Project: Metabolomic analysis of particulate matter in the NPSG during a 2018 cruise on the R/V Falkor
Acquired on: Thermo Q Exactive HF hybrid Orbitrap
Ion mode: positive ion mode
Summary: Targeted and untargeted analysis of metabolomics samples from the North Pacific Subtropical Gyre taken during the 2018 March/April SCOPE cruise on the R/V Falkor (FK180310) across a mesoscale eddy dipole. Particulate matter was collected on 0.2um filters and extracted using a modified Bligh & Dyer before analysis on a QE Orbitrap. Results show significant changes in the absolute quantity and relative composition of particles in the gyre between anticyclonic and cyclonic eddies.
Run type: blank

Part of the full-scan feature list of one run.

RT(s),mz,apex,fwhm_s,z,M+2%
277,188.092,3.7e4,5,-,-
277,362.181,3.4e4,5,-,-
280,381.230,4.1e4,13,-,-
280,199.180,3.9e4,17,-,-
281,313.045,9.8e4,295,-,-
281,271.190,6.1e4,100,-,-
281,313.000,4.8e4,16,-,-
281,329.196,4.1e4,34,-,-
281,164.082,3.9e4,6,-,-
281,193.133,3.7e4,5,-,-
282,392.287,4.8e4,8,-,-
282,103.087,4.2e4,4,-,-
284,158.015,4.3e4,9,-,-
284,220.154,4.1e4,25,-,-
285,130.159,2.2e5,50,-,-
285,129.066,5.8e4,201,-,-
285,151.098,5.0e4,42,-,-
285,101.026,4.9e4,22,-,-
285,145.086,4.3e4,5,-,-
286,343.174,4.8e4,9,-,-
286,138.099,4.6e4,16,-,-
286,434.275,3.7e4,25,-,-
287,85.029,4.7e4,39,-,-
287,125.090,3.7e4,6,-,-
288,237.112,5.1e4,31,-,-
288,197.097,4.7e4,12,-,-
288,408.259,4.5e4,5,-,-
288,193.086,4.2e4,8,-,-
288,137.107,4.0e4,7,-,-
288,284.149,3.6e4,8,-,-
288,151.091,5.3e4,30,-,-
288,236.149,5.0e4,5,-,-
288,448.254,4.9e4,20,-,-
288,142.054,4.8e4,30,-,-
288,101.079,4.4e4,23,-,-
288,85.077,4.0e4,8,-,-
288,142.123,3.9e4,17,-,-
289,228.232,4.9e4,46,-,-
289,177.055,4.6e4,6,-,-
289,265.143,4.4e4,21,-,-
289,286.165,4.3e4,7,-,-
290,259.154,5.2e4,11,-,-
290,404.228,5.0e4,49,-,-
290,126.077,4.8e4,63,-,-
290,90.055,4.5e4,51,-,-
290,227.212,4.5e4,47,-,-
290,279.159,4.4e4,16,-,-
290,223.169,4.1e4,6,-,-
291,232.191,6.6e4,241,-,-
291,226.144,4.2e4,12,-,-
291,188.092,4.1e4,6,-,-
291,212.136,3.7e4,6,-,-
295,119.090,4.0e4,7,-,-
295,142.086,3.9e4,29,-,-
297,71.050,4.6e4,18,-,-
297,343.174,4.2e4,17,-,-
297,137.107,3.5e4,16,-,-
298,134.090,2.4e5,24,-,-
298,182.109,1.4e5,20,-,-
298,180.096,1.2e5,20,-,-
298,195.081,1.0e5,59,-,-
298,134.118,4.2e4,11,-,-
298,300.181,3.9e4,5,-,-
298,192.138,3.8e4,10,-,-
299,133.084,1.5e5,22,-,-
299,135.096,1.4e5,25,-,-
299,198.112,6.4e4,226,-,-
299,195.027,6.2e4,18,-,-
299,390.249,4.9e4,8,-,-
299,114.055,4.6e4,51,-,-
299,408.259,4.5e4,16,-,-
299,220.154,4.1e4,15,-,-
299,325.164,4.0e4,7,-,-
299,106.065,5.3e4,50,-,-
299,199.180,5.0e4,47,-,-
299,346.186,4.6e4,45,-,-
299,360.238,4.4e4,19,-,-
299,267.122,4.2e4,5,-,-
299,105.066,3.9e4,26,-,-
300,97.102,4.7e4,20,-,-
300,102.055,4.2e4,28,-,-
300,140.079,4.2e4,8,-,-
300,286.165,4.2e4,13,-,-
300,200.128,4.2e4,11,-,-
301,434.238,5.9e4,100,-,-
301,183.113,5.5e4,114,-,-
301,236.149,4.8e4,8,-,-
301,124.038,4.1e4,10,-,-
304,221.153,4.2e4,10,-,-
305,309.169,4.8e4,6,-,-
305,235.132,4.0e4,45,-,-
305,100.040,3.9e4,11,-,-
306,316.212,4.6e4,10,-,-
307,338.181,5.0e4,25,-,-
307,381.230,4.5e4,4,-,-
307,157.122,4.4e4,36,-,-
307,243.159,4.4e4,28,-,-
307,132.066,4.2e4,35,-,-
307,195.109,3.8e4,11,-,-
308,182.118,5.3e4,13,-,-
